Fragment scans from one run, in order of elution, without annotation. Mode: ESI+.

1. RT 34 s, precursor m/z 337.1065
M/Z  Int.
84.0790  0.067
120.0783  0.040
143.0674  0.050
145.0568  0.035
155.0685  0.035
155.1222  0.042
178.0544  0.061
186.1328  0.047
188.1514  0.047
207.1806  0.047
216.1471  0.038
221.0693  0.036
237.0206  0.052
252.1312  0.054
263.0946  0.050
280.0301  0.036
289.9526  0.038
298.0774  0.040
314.1016  0.055
321.9596  0.047
335.1780  0.040
337.1064  1.000

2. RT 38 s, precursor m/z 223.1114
M/Z  Int.
117.0609  0.044
119.0719  0.116
120.0797  0.295
121.0824  0.057
132.0779  0.042
158.0960  0.204
176.1068  1.000
177.1102  0.140

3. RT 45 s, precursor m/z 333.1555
M/Z  Int.
86.0977  0.054
115.0365  0.050
116.0685  0.048
117.0560  0.085
123.0555  0.114
127.0427  0.056
135.0733  0.064
136.0618  0.152
149.0597  1.000
150.0624  0.160
174.0896  0.096
175.0390  0.050
185.1749  0.060
185.9257  0.064
192.1038  0.237
193.1055  0.060
215.1361  0.050
219.0273  0.052
246.1101  0.052
313.1980  0.050
326.0952  0.065
331.2004  0.054

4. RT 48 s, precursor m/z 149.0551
M/Z  Int.
84.0399  0.942
85.0637  0.853
99.0015  0.823
105.0320  0.618
107.0207  0.853
121.0991  0.676
122.0188  0.618
130.0085  0.735
130.0866  1.000

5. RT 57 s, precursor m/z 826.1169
M/Z  Int.
170.0560  0.052
188.0703  0.190
190.0782  0.048
205.0982  0.223
206.1022  0.062
245.9367  0.044
248.9195  0.051
371.9732  0.052
475.9961  0.061
498.9318  0.057
540.0159  0.098
545.0688  0.048
603.4402  0.059
621.9549  0.048
622.0283  1.000
623.0295  0.105
624.0457  0.052
633.5103  0.052
634.6348  0.049
644.0143  0.105
645.0133  0.061
747.0127  0.082

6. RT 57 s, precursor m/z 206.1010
M/Z  Int.
118.0652  0.125
132.0817  0.042
143.0737  0.069
144.0796  0.096
146.0602  0.406
159.0920  0.069
170.0606  0.062
188.0716  1.000
189.0741  0.076

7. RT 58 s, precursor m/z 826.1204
M/Z  Int.
188.0711  0.203
205.0954  0.237
206.1004  0.041
413.9745  0.042
475.9871  0.080
540.0180  0.042
621.9534  0.069
622.0267  1.000
623.0280  0.166
644.0101  0.117
645.0121  0.043

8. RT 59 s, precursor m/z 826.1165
M/Z  Int.
188.0713  0.243
203.0578  0.064
205.0999  0.168
206.0993  0.067
287.9551  0.049
450.0698  0.052
540.0267  0.064
558.0239  0.067
622.0308  1.000
623.0296  0.146
644.0121  0.045

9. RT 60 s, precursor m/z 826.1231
M/Z  Int.
144.0806  0.056
146.0603  0.073
188.0693  0.176
205.0954  0.170
245.9454  0.051
291.9302  0.045
385.4570  0.047
429.0562  0.043
455.2141  0.049
455.8823  0.070
499.0500  0.042
621.9221  0.052
622.0304  1.000
623.0326  0.148
624.0172  0.092
643.9739  0.052

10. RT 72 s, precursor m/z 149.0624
M/Z  Int.
84.9590  0.101
90.9623  0.051
95.0887  0.080
102.0584  0.082
105.0339  0.092
122.0213  0.135
127.0170  0.077
128.0221  0.072
129.9819  0.075
130.0024  0.048
130.0521  0.222
131.9886  0.048
132.0046  0.118
142.9686  0.070
149.0598  1.000

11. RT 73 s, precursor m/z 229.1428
M/Z  Int.
86.0947  0.363
87.0937  0.042
116.0705  1.000
117.0715  0.054
142.1245  0.059
175.9855  0.055
204.9666  0.059
207.0595  0.050
223.0560  0.045

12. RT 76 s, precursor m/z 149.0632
M/Z  Int.
84.0452  0.129
84.0789  0.097
88.9508  0.050
104.0098  0.063
105.0307  0.058
116.0316  0.073
132.0024  0.063
132.0979  0.042
149.0595  1.000

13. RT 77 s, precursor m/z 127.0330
M/Z  Int.
81.0549  0.213
82.0633  0.262
84.0462  0.148
84.9604  1.000
95.0889  0.328
99.0418  0.189
102.9698  0.410
110.0603  0.205
111.0297  0.205

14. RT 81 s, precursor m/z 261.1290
M/Z  Int.
84.0428  0.131
85.0645  0.077
118.0628  0.118
119.0521  0.067
123.1150  0.080
127.0371  0.080
132.0916  0.089
146.0598  0.562
174.0804  0.073
188.0708  1.000
193.0009  0.077
198.9658  0.067
213.9634  0.073
215.1165  0.233
221.1499  0.070
237.0382  0.125
240.0054  0.077
240.0806  0.134
242.1600  0.070
243.0499  0.096
243.1358  0.118
261.1283  0.460

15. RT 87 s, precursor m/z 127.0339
M/Z  Int.
80.0487  0.138
81.0693  0.129
84.9586  1.000
95.0500  0.134
98.0629  0.094
102.9715  0.313
104.9701  0.089
109.1043  0.080

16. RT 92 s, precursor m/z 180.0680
M/Z  Int.
105.0330  1.000
106.0342  0.060
107.0815  0.045
120.0527  0.047
145.9731  0.043
157.9722  0.043
169.0039  0.053
180.0690  0.134

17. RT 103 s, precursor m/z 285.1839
M/Z  Int.
142.1235  1.000
285.1826  0.522

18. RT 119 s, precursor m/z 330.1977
M/Z  Int.
86.0942  0.927
110.0762  0.167
120.0804  0.354
126.0546  0.375
149.0610  0.787
156.0787  0.838
163.0511  0.167
173.1273  0.167
183.1474  1.000
185.1635  0.172
201.1225  0.443
211.1541  0.490
212.1511  0.229
226.1334  0.193
248.1570  0.182
255.1435  0.307
274.1603  0.542
292.1721  0.177
295.1794  0.177
306.1329  0.219
312.1964  0.422
330.1973  0.745

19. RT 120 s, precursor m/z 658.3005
M/Z  Int.
126.0493  0.170
127.0393  0.145
138.0537  0.685
139.0559  0.145
144.0647  0.132
156.0744  0.241
168.0698  0.170
186.0809  0.293
204.0888  1.000
205.0879  0.148
217.1174  0.421
314.1716  0.704
341.1132  0.116
366.1396  0.862
367.1484  0.154
415.2168  0.141
464.8703  0.135
522.7998  0.132
577.2783  0.119
585.3245  0.302
586.3349  0.170
587.3306  0.116

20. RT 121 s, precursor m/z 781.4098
M/Z  Int.
138.0574  0.105
141.1016  0.075
145.0534  0.088
159.0700  0.069
171.1094  0.113
181.1032  0.191
187.1083  0.300
188.1073  0.086
199.1111  0.088
204.0914  0.107
295.1427  0.079
342.0502  0.083
366.1359  0.109
367.1916  0.203
447.1560  0.075
519.7792  0.073
553.2968  0.180
554.2946  0.088
601.7227  0.075
632.7283  0.113
779.5876  0.077
781.4117  1.000

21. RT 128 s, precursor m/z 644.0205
M/Z  Int.
103.9395  0.408
138.0540  0.408
154.0681  0.352
168.0637  0.423
179.0147  0.380
184.0425  0.366
215.9987  0.352
298.0987  0.352
314.1825  1.000
332.1421  0.352
362.8764  0.436
366.2294  0.408
369.7916  0.423
394.7997  0.451
429.0061  0.352
446.6801  0.423
451.8790  0.436
477.0604  0.380
523.8405  0.507
527.0646  0.493
582.9774  0.352
641.0094  0.451

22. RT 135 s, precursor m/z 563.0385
M/Z  Int.
156.0076  0.114
222.0889  0.090
224.0083  0.092
241.0258  0.066
274.0967  0.124
281.9602  0.083
291.1142  0.070
293.0166  1.000
295.0931  0.066
311.0288  0.109
315.9646  0.070
323.1501  0.075
326.0784  0.063
338.1056  0.063
355.9891  0.066
363.0097  0.165
386.1402  0.068
425.9812  0.063
460.1422  0.068
482.9424  0.087
494.2245  0.099
508.4193  0.112

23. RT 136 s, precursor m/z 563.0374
M/Z  Int.
126.0506  0.054
156.0138  0.054
179.0066  0.060
197.0963  0.050
243.1429  0.064
260.9470  0.068
271.0421  0.078
291.1245  0.050
292.3029  0.078
292.9687  0.092
293.0138  1.000
294.0127  0.158
311.0269  0.100
334.0332  0.056
337.1023  0.050
372.1187  0.056
401.4436  0.060
445.5239  0.078
450.9582  0.072
451.6795  0.054
454.0177  0.056
485.1240  0.054

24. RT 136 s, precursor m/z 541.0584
M/Z  Int.
145.0652  0.078
156.0124  0.686
181.1011  0.063
186.0578  0.071
201.9897  0.071
209.0592  0.085
252.9228  0.090
265.3173  0.085
270.0544  0.080
270.9998  0.090
271.0321  1.000
272.0061  0.114
272.0370  0.107
273.0319  0.090
289.2083  0.075
294.1344  0.085
345.1239  0.063
346.1057  0.071
363.0132  0.078
437.7320  0.083
441.1930  0.088
538.7142  0.112

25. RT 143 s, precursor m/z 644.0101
M/Z  Int.
110.9772  0.062
126.0578  0.071
138.0530  0.060
186.1149  0.106
206.0820  0.055
213.0914  0.071
216.7637  0.060
248.0351  0.090
263.0660  0.078
278.9226  0.055
312.1507  0.074
337.1931  0.064
338.0053  0.067
365.1857  0.055
387.0502  0.083
482.0514  0.090
488.1216  0.055
602.0320  0.062
622.0358  0.064
628.3663  0.060
641.6022  0.064
644.0081  1.000

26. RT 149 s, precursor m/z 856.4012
M/Z  Int.
126.0554  0.100
138.0539  0.345
144.0544  0.100
145.0676  0.093
168.0622  0.321
169.0660  0.097
187.0842  0.110
204.0845  0.248
214.0497  0.100
215.1387  0.372
216.1384  0.093
230.0990  0.107
323.1738  0.097
366.1385  1.000
407.1591  0.100
555.6354  0.093
576.6846  0.114
581.2776  0.093
581.3477  0.159
642.6750  0.097
722.9872  0.093
738.0342  0.100

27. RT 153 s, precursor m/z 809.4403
M/Z  Int.
141.1022  0.095
170.1040  0.061
171.1167  0.074
181.0972  0.147
199.0689  0.111
199.1159  0.198
201.1266  0.162
215.1415  0.823
229.1237  0.115
268.1692  0.067
270.1479  0.071
278.1604  0.061
286.1985  0.076
367.1978  0.281
383.2304  0.296
384.2402  0.094
550.4819  0.065
563.3439  0.111
581.3237  0.111
582.3306  0.078
710.3771  0.069
809.4421  1.000

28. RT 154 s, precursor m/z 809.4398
M/Z  Int.
171.1120  0.058
181.0956  0.062
199.1088  0.052
201.1259  0.056
204.0862  0.087
209.0938  0.055
215.1407  0.419
229.1215  0.120
270.1435  0.057
278.1513  0.066
286.1740  0.061
349.1899  0.056
367.2054  0.186
383.2338  0.195
409.2014  0.050
496.2630  0.053
564.2636  0.042
581.3295  0.063
582.3218  0.080
595.3086  0.083
622.0427  0.061
809.4416  1.000

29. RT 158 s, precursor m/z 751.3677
M/Z  Int.
126.0578  0.180
138.0247  0.076
138.0557  0.530
168.0656  0.172
181.0985  0.184
186.0754  0.235
199.1096  0.350
204.0885  0.698
227.1802  0.094
294.1804  0.134
366.1383  1.000
367.1409  0.080
520.3408  0.099
525.6373  0.113
538.3608  0.092
545.2893  0.214
546.3038  0.138
589.3051  0.115
644.0427  0.078
670.3447  0.130
670.8546  0.080
751.3765  0.086

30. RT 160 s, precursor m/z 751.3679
M/Z  Int.
126.0555  0.207
138.0543  0.556
144.0646  0.073
168.0668  0.428
171.1143  0.085
181.0974  0.081
186.0789  0.125
199.1080  0.088
204.0880  0.594
294.1844  0.079
312.1927  0.052
366.1406  1.000
367.1436  0.099
426.2372  0.048
545.2944  0.365
546.3034  0.119
589.3107  0.110
670.3367  0.077
670.8389  0.091
751.3640  0.080

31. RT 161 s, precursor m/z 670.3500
M/Z  Int.
126.0586  0.120
138.0550  0.246
181.1527  0.129
186.0804  0.348
199.1046  0.138
204.0867  1.000
205.0918  0.145
253.1216  0.102
276.0288  0.120
369.9185  0.129
439.3087  0.105
439.6649  0.117
475.5728  0.098
480.5879  0.102
482.1121  0.117
484.5713  0.108
512.9350  0.111
519.0006  0.102
541.3535  0.098
545.2908  0.191
558.0169  0.111
622.0322  0.354

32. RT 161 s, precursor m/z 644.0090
M/Z  Int.
199.0901  0.099
356.2307  0.086
358.1624  0.082
362.8211  0.099
374.1515  0.089
411.1515  0.086
421.7057  0.082
426.0488  0.096
440.0632  0.092
447.1186  0.082
455.1233  0.092
489.0739  0.113
491.1577  0.099
495.1861  0.099
498.2446  0.140
543.9210  0.092
549.3625  0.099
616.2091  0.096
628.9269  0.092
636.3240  0.116
641.0073  0.147
644.0161  1.000

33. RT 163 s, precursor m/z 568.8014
M/Z  Int.
98.0610  0.093
120.0639  0.222
126.0583  0.169
135.9962  0.093
141.1008  0.090
144.0647  0.149
145.0720  0.104
171.1210  0.180
186.0762  0.332
199.1113  0.132
204.0882  1.000
227.1755  0.135
228.7549  0.118
264.1364  0.121
284.1933  0.101
358.0720  0.087
423.6792  0.135
427.1367  0.087
471.1292  0.090
538.3480  0.118
545.2915  0.135
549.2297  0.087

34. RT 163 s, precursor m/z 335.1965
M/Z  Int.
99.0458  0.194
119.9451  0.147
125.0035  0.271
142.1216  0.279
143.0695  0.186
144.9764  0.163
157.0740  0.240
158.0939  0.202
176.0746  0.155
176.1070  1.000
201.0388  0.147
223.8557  0.155
261.1000  0.163
267.0011  0.171
270.1764  0.171
273.0846  0.333
289.8774  0.163
290.1879  0.186
296.1539  0.178
325.1301  0.186
333.1585  0.248
335.1926  0.736

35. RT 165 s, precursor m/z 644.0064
M/Z  Int.
138.0565  0.110
144.0686  0.084
177.1165  0.067
228.0919  0.118
254.9352  0.079
284.0085  0.067
329.2245  0.093
337.1051  0.132
371.9924  0.070
405.1655  0.079
420.0519  0.126
429.8416  0.076
476.5818  0.104
528.1599  0.079
541.7340  0.070
583.4946  0.073
598.5539  0.098
630.2806  0.101
641.0024  0.236
641.7648  0.093
642.0074  0.163
644.0038  1.000

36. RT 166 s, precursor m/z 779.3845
M/Z  Int.
91.0413  0.103
126.0541  0.186
138.0539  0.321
142.1199  0.144
168.0655  0.356
204.0849  0.125
207.0702  0.112
232.9245  0.096
273.0648  0.090
294.1903  0.138
301.1892  0.090
353.3976  0.099
366.1432  1.000
414.9039  0.141
508.6156  0.103
533.6374  0.103
536.5573  0.099
545.2941  0.189
594.4109  0.093
595.3218  0.093
638.0259  0.099
732.2363  0.160

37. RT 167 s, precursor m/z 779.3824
M/Z  Int.
126.0565  0.225
138.0568  0.709
139.0594  0.178
142.1225  0.147
168.0646  0.452
181.0988  0.154
186.0770  0.213
199.1070  0.142
204.0881  0.665
216.1003  0.144
294.1825  0.227
312.1925  0.122
366.1402  1.000
367.1440  0.144
368.1436  0.098
408.1701  0.110
545.2493  0.100
545.2878  0.281
546.2936  0.090
595.3967  0.127
635.6132  0.090
692.0714  0.090

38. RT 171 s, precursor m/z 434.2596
M/Z  Int.
119.0469  0.180
136.0758  0.117
147.0443  1.000
181.1428  0.093
185.0612  0.110
197.1542  0.107
204.1043  0.347
212.9431  0.117
242.9200  0.093
248.9856  0.097
267.0938  0.127
275.1805  0.283
292.2004  0.573
294.2399  0.097
323.0025  0.097
326.0407  0.097
365.1578  0.117
367.1714  0.103
377.2252  0.117
396.8897  0.100
406.9195  0.103
434.2571  0.107

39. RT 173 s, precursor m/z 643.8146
M/Z  Int.
138.0535  0.302
150.0674  0.281
186.0809  0.448
204.0882  0.490
212.1953  0.469
256.0997  0.386
312.1893  0.302
330.2054  0.802
332.8802  0.313
337.0352  0.344
343.1328  0.344
366.1417  1.000
401.3441  0.354
429.4375  0.292
441.1083  0.344
451.2189  0.333
455.4341  0.281
487.5476  0.406
533.3176  0.333
556.3727  0.281
570.6556  0.365
640.7847  0.396

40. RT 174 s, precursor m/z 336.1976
M/Z  Int.
86.0950  0.278
89.0560  0.165
120.0781  0.797
134.9936  0.218
145.1059  0.195
147.0440  0.173
150.9796  0.195
157.9735  0.218
173.0542  0.338
175.1389  0.203
176.1077  1.000
177.1003  0.211
178.1147  0.165
200.1863  0.248
223.0965  0.195
229.0325  0.195
233.1626  0.602
261.1614  0.263
267.0311  0.173
283.1299  0.195
298.0262  0.211
301.0796  0.195

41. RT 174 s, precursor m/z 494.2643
M/Z  Int.
98.0431  0.106
119.0488  0.152
128.1070  0.806
147.0450  0.246
173.1379  0.106
177.0568  0.143
184.1868  0.143
204.0909  0.179
204.1053  0.173
255.1120  0.112
256.0962  0.115
275.1809  0.182
292.0614  0.097
348.2255  0.377
349.2341  0.146
351.0670  0.097
352.6793  0.122
374.9659  0.109
379.2636  0.100
421.4477  0.112
477.1114  0.125
494.2704  1.000

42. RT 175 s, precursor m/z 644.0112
M/Z  Int.
130.0869  0.071
163.0399  0.071
169.1370  0.063
200.1046  0.117
280.1344  0.069
309.0937  0.077
310.0232  0.083
317.3898  0.083
323.1693  0.071
345.9521  0.069
345.9985  0.083
406.2504  0.074
431.0171  0.066
457.5138  0.069
467.1500  0.080
602.0392  0.100
602.7503  0.069
640.9879  0.083
641.0215  0.103
641.3419  0.074
642.2720  0.077
644.0132  1.000

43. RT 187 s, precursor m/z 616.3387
M/Z  Int.
185.9480  0.356
212.9144  0.437
245.9396  1.000
246.9126  0.517
247.9335  0.891
248.9171  0.684
250.9176  0.385
267.9404  0.414
274.9361  0.529
287.9477  0.839
288.9377  0.333
289.9416  0.345
290.9296  0.638
292.9289  0.328
311.9461  0.558
331.9532  0.965
351.9564  0.448
393.9687  0.655
413.9751  0.345
477.9927  0.322
540.0048  0.851
558.0164  0.638

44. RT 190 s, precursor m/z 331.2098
M/Z  Int.
86.0966  0.043
98.9832  0.036
110.0625  0.038
112.0898  0.043
126.0540  0.039
132.0990  0.043
149.0603  0.597
195.0017  0.054
205.1156  0.051
218.0926  0.046
226.1599  0.056
229.0758  0.043
237.0329  0.039
258.1602  0.049
271.0320  0.043
283.0972  0.038
287.2071  0.056
297.9999  0.046
308.9289  0.044
321.0323  0.044
329.1942  0.152
331.2101  1.000

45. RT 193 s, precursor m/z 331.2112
M/Z  Int.
91.0550  0.028
105.0328  0.061
121.0732  0.042
136.0089  0.032
146.0930  0.043
149.0630  0.130
184.1227  0.045
186.8877  0.030
231.0769  0.032
232.9946  0.041
255.1162  0.110
260.0434  0.030
283.1230  0.033
285.0715  0.029
290.1120  0.055
292.1099  0.029
293.0898  0.035
301.8018  0.048
312.1859  0.043
314.8888  0.036
329.1924  0.154
331.2112  1.000

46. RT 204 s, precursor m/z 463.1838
M/Z  Int.
122.0651  0.063
140.9985  0.079
150.0551  0.081
155.0122  0.063
166.0890  0.079
178.0567  0.074
179.0141  0.063
183.0213  0.071
199.1472  0.114
241.1378  0.063
251.0290  0.081
267.1391  0.063
337.2562  0.099
339.1956  0.071
340.1009  0.096
344.1843  0.071
346.0232  0.074
364.1885  0.117
365.1877  0.107
411.1505  0.081
431.4336  0.069
463.1799  1.000

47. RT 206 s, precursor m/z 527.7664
M/Z  Int.
79.0496  0.077
115.0379  0.089
137.0574  0.080
141.0989  0.086
150.0612  0.096
213.1586  0.093
229.0696  0.096
268.9499  0.083
277.0547  0.080
281.0099  0.096
282.1139  0.089
304.0858  0.089
307.0366  0.102
317.1112  0.083
393.8934  0.096
414.3332  0.089
451.8778  0.102
461.1675  0.089
485.0022  0.083
511.2524  0.083
519.7412  0.086
527.7663  1.000

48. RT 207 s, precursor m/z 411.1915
M/Z  Int.
118.9944  0.076
145.0350  0.166
147.0440  0.266
162.8760  0.120
177.0555  1.000
178.0573  0.367
179.0674  0.125
209.1613  0.098
218.1130  0.130
235.1475  0.481
246.1384  0.082
261.1248  0.136
265.1591  0.416
266.1594  0.092
272.9424  0.076
286.1237  0.082
289.1361  0.082
291.1059  0.133
371.4289  0.087
387.9729  0.128
395.1967  0.092
411.1957  0.516

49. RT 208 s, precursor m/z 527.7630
M/Z  Int.
105.0345  0.104
130.0829  0.092
133.0506  0.142
138.0674  0.086
144.0478  0.101
190.7786  0.083
213.0645  0.104
255.1416  0.086
259.0843  0.086
261.1325  0.115
304.8999  0.107
355.0978  0.154
394.0576  0.112
414.3430  0.124
418.0423  0.109
436.1581  0.092
456.8804  0.089
469.1756  0.112
485.4633  0.124
519.2948  0.092
526.1918  0.101
527.7653  1.000

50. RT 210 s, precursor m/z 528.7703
M/Z  Int.
86.0965  0.028
91.0409  0.033
114.0920  0.029
133.0434  0.043
136.1180  0.027
142.1250  0.039
145.0505  0.067
161.1311  0.047
249.0352  0.028
342.1845  0.028
348.1139  0.030
375.0831  0.028
416.3531  0.045
457.0963  0.032
457.2127  0.079
457.7109  0.031
462.7605  0.037
480.3397  0.030
503.9931  0.031
519.7717  0.064
520.7676  0.049
528.7725  1.000

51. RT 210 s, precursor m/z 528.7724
M/Z  Int.
85.0259  0.035
97.0282  0.032
124.9868  0.016
127.0407  0.022
145.0470  0.038
161.1281  0.019
253.1961  0.036
255.2072  0.026
256.2102  0.020
258.1921  0.016
262.1487  0.019
325.1161  0.027
355.0928  0.025
416.3480  0.076
417.3543  0.021
457.2127  0.033
479.1331  0.022
495.0165  0.019
519.7693  0.047
520.2719  0.033
525.9328  0.018
528.7726  1.000

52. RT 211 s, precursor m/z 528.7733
M/Z  Int.
85.0271  0.028
133.0468  0.021
161.1324  0.044
163.0554  0.031
241.0654  0.017
325.1149  0.056
329.0908  0.019
368.1162  0.018
377.1051  0.016
390.1685  0.022
416.3524  0.078
417.3615  0.018
420.9678  0.020
457.2071  0.034
458.2155  0.033
466.4968  0.020
478.2650  0.016
519.7634  0.044
520.2662  0.025
520.2853  0.027
520.7653  0.040
528.7726  1.000

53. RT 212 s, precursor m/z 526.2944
M/Z  Int.
121.9958  0.318
126.1295  0.505
127.0391  0.533
133.0501  0.505
145.0544  0.448
153.1357  0.290
161.1336  0.411
177.0575  0.411
200.1510  0.365
225.1696  0.439
279.0521  0.290
294.2136  0.299
295.0982  0.551
391.2031  0.336
416.3597  0.589
417.3619  0.336
434.0238  0.299
440.1209  0.318
453.3981  0.308
457.2041  0.458
457.7281  0.505
519.7717  1.000

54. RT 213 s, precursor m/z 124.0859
M/Z  Int.
123.0571  0.036
123.0927  0.052
124.0373  0.087
124.0861  1.000

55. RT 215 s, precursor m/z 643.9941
M/Z  Int.
146.1178  0.714
184.0787  0.653
204.9797  0.592
286.0466  0.612
328.2341  0.633
344.7196  0.571
355.0953  0.592
386.7312  0.775
391.9796  0.551
397.8524  0.653
413.9971  0.571
423.0756  0.694
451.2551  0.571
489.1896  0.551
496.1201  0.551
513.1194  0.735
518.6737  0.592
524.0450  0.612
531.0997  0.633
597.1090  0.571
602.0256  1.000
640.9967  0.898

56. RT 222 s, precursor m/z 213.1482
M/Z  Int.
91.0555  0.056
93.0706  0.070
114.0371  0.059
129.9794  0.050
143.9964  0.053
159.0303  0.065
163.0465  0.067
169.0124  0.120
190.1006  0.065
195.1227  0.047
196.1407  0.067
200.0385  0.082
213.1448  1.000

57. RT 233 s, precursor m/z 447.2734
M/Z  Int.
91.0396  0.800
123.0785  0.657
149.0947  0.571
199.0977  0.629
205.1602  0.629
216.1110  0.828
237.0300  0.629
255.2158  0.857
279.0329  0.686
291.1412  0.686
301.1021  0.885
317.0968  0.629
323.2252  0.800
349.2337  0.914
362.8075  0.743
387.0134  0.629
394.1545  0.629
410.0291  0.686
411.2169  0.714
418.7029  1.000
427.2792  0.828
445.3044  0.771

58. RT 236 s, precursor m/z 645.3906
M/Z  Int.
159.1241  0.341
171.1124  0.341
179.0111  0.329
213.1664  0.476
215.1763  0.341
217.1057  0.500
243.1812  0.378
282.1075  0.329
282.9748  0.378
332.7056  0.390
397.3167  1.000
409.0524  0.341
415.3216  0.537
433.3143  0.451
472.1602  0.463
500.2293  0.390
510.1989  0.427
512.6893  0.488
547.0253  0.463
609.3627  0.951
611.7167  0.354
625.2277  0.354

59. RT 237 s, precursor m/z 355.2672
M/Z  Int.
97.0635  0.103
119.0842  0.182
161.1343  0.082
173.1285  0.100
181.1012  0.100
187.8192  0.082
201.1612  0.082
213.1374  0.125
213.1720  0.091
213.9303  0.088
233.0768  0.094
274.1367  0.085
276.1764  0.109
277.9387  0.094
295.2090  0.085
301.2126  0.146
310.1629  0.088
314.2137  0.094
320.1379  0.094
337.2548  0.082
353.2041  0.103
355.2672  1.000

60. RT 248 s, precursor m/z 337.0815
M/Z  Int.
120.0942  0.613
149.0981  0.409
150.0700  1.000
170.0838  0.409
174.0535  0.387
183.1215  0.727
197.0812  0.477
212.1281  0.773
218.0748  0.568
240.8661  0.409
243.0632  0.387
247.1256  0.387
257.1147  0.409
274.9879  0.659
278.1666  0.727
288.9535  0.568
293.0761  0.727
307.1736  0.432
308.9080  0.591
331.2184  0.409
335.1198  0.636
335.2550  0.477

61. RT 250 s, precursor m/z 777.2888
M/Z  Int.
181.0742  0.076
204.0923  0.073
269.0250  0.081
287.1409  0.141
294.2050  0.083
299.0863  0.089
299.1389  1.000
300.1424  0.128
303.1288  0.122
304.1471  0.086
337.1273  0.086
475.1650  0.089
476.1754  0.076
562.1581  0.083
601.2563  0.086
602.2726  0.091
639.0640  0.109
678.0493  0.076
690.2285  0.102
732.4456  0.076
764.5804  0.096
777.2856  0.073

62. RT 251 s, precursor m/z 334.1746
M/Z  Int.
97.0255  0.212
98.9727  0.205
111.0887  0.235
133.1003  0.182
146.9327  0.227
149.0596  1.000
182.0092  0.159
198.9950  0.151
209.0336  0.174
216.9544  0.182
222.0742  0.189
229.0540  0.227
237.1629  0.417
242.9342  0.159
246.0243  0.235
255.1633  0.151
265.0424  0.159
270.1280  0.212
287.0816  0.250
289.1382  0.311
290.1748  0.182
332.2187  0.205

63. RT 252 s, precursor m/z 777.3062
M/Z  Int.
271.1493  0.158
273.9763  0.094
284.2606  0.138
285.0611  0.101
285.1306  0.316
299.1398  1.000
300.1404  0.350
390.8959  0.101
413.1387  0.121
448.1012  0.115
475.1688  0.128
479.1652  0.205
479.2703  0.098
560.2601  0.104
596.5338  0.101
601.2563  0.185
605.9448  0.094
617.9857  0.104
633.3560  0.098
685.3672  0.104
708.2879  0.098
729.7635  0.104

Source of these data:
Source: Homo sapiens
MS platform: impact
Preparation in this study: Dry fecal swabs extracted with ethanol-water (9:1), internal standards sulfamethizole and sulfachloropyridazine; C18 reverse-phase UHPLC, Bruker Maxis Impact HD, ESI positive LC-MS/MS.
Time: day 2
Method: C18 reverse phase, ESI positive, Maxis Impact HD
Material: feces
Extract: ethanol-water (9:1)
Clinical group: healthy
Data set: Malawi Legume Study
